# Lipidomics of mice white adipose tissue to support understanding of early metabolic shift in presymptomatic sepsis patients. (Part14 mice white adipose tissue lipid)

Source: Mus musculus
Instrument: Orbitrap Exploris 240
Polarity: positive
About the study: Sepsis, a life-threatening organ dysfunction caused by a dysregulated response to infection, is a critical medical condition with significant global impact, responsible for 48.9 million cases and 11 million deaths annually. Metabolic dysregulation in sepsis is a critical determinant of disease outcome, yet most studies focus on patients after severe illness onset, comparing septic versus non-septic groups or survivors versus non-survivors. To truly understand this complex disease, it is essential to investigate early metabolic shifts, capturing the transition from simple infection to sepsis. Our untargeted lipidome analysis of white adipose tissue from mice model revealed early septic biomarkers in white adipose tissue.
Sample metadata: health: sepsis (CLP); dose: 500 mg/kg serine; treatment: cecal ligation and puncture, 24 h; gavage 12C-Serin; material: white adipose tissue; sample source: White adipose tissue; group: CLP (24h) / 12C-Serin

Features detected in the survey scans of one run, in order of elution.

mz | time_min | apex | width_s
964.832 | 15.97 | 1.4e6 | 5
861.769 | 15.97 | 1.3e6 | 7
951.817 | 15.97 | 9.2e5 | 6
951.743 | 15.97 | 6.9e5 | 3
974.817 | 15.97 | 5.8e5 | 3
988.830 | 15.97 | 5.0e5 | 3
967.715 | 15.97 | 3.2e5 | 3
837.694 | 15.98 | 2.3e6 | 4
742.675 | 15.98 | 1.9e6 | 9
853.668 | 15.98 | 1.0e6 | 4
863.269 | 15.98 | 6.8e5 | 3
288.922 | 15.99 | 4.6e5 | 9
864.765 | 15.99 | 3.2e5 | 3
722.561 | 15.99 | 2.9e5 | 6
915.820 | 16.00 | 4.0e6 | 6
879.684 | 16.00 | 3.3e6 | 5
705.583 | 16.00 | 3.2e6 | 7
295.957 | 16.00 | 3.8e5 | 7
1026.293 | 16.01 | 3.8e6 | 3
905.699 | 16.02 | 3.0e6 | 5
721.553 | 16.02 | 5.9e5 | 6
941.836 | 16.03 | 3.3e6 | 5
223.064 | 16.05 | 3.2e5 | 9
570.458 | 16.05 | 2.8e5 | 9
953.759 | 16.06 | 5.9e5 | 4
1004.865 | 16.06 | 5.3e5 | 3
1350.371 | 16.06 | 5.2e5 | 3
969.730 | 16.06 | 4.4e5 | 3
943.715 | 16.07 | 1.9e6 | 4
815.653 | 16.07 | 8.1e5 | 3
976.833 | 16.07 | 3.6e5 | 3
990.847 | 16.07 | 3.3e5 | 4
978.848 | 16.08 | 3.9e6 | 4
841.668 | 16.08 | 3.6e6 | 4
927.741 | 16.08 | 3.5e6 | 3
964.833 | 16.08 | 2.2e6 | 4
948.801 | 16.08 | 2.2e6 | 5
950.814 | 16.08 | 2.1e6 | 5
799.678 | 16.08 | 2.0e6 | 3
836.771 | 16.08 | 1.6e6 | 4
